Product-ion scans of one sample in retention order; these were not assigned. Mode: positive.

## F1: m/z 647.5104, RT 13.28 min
347.023 120
384.988 312
440.983 999
441.935 134
535.085 131
564.235 180
565.148 161
588.243 133
591.424 304
592.312 159

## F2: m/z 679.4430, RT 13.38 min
333.077 126
359.051 190
377.155 999
378.159 90
379.162 445
395.038 355
396.985 61
397.220 67
660.434 98
661.397 248

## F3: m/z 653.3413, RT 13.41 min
313.068 267
351.144 643
352.100 298
369.149 271
379.164 999
380.146 231
397.124 299
505.091 228
635.489 343
636.387 522

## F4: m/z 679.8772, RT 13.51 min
361.110 267
377.089 536
378.120 206
379.143 999
395.017 309
396.170 183
397.136 291
596.926 208
661.342 230
661.598 372

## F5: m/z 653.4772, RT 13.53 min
266.827 516
310.976 562
341.102 513
351.080 999
468.836 572
505.230 574
571.111 766
635.703 567
636.302 524
651.440 615

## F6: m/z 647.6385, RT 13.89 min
263.019 407
334.021 290
391.022 212
402.959 203
418.945 597
419.927 378
513.034 947
513.267 299
514.067 999
604.116 202

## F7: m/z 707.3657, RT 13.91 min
369.085 999
452.273 459
525.195 519
551.111 612
597.210 602
625.371 390
626.337 580
663.356 469
677.147 419
693.275 662

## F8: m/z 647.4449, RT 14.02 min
238.022 55
277.053 89
303.022 54
334.897 89
464.240 51
489.023 71
537.210 104
567.246 68
630.459 194
645.464 999

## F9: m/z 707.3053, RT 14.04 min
266.003 999
349.053 660
453.147 932
507.116 577
565.388 470
626.257 597
661.178 746
664.459 521
667.334 751
689.522 485

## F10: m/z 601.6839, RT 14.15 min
201.176 210
264.992 396
368.086 709
414.834 601
418.803 321
460.998 456
490.053 348
500.178 361
532.278 717
541.150 999

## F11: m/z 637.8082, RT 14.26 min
220.022 365
327.054 722
364.147 606
397.116 441
443.053 511
554.128 999
554.745 759
555.309 795
558.127 501
601.241 731

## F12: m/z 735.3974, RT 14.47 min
386.169 173
501.140 447
502.227 347
503.150 138
519.103 176
520.208 327
651.679 160
652.931 169
654.236 999
655.201 175

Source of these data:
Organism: Fungi
Instrument: amaZon X
Preparation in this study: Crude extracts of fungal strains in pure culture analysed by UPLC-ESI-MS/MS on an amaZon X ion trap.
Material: crude extract of pure fungal culture
Setting: root endosphere isolate
Method: UPLC-ESI-MS/MS, amaZon X
Dataset: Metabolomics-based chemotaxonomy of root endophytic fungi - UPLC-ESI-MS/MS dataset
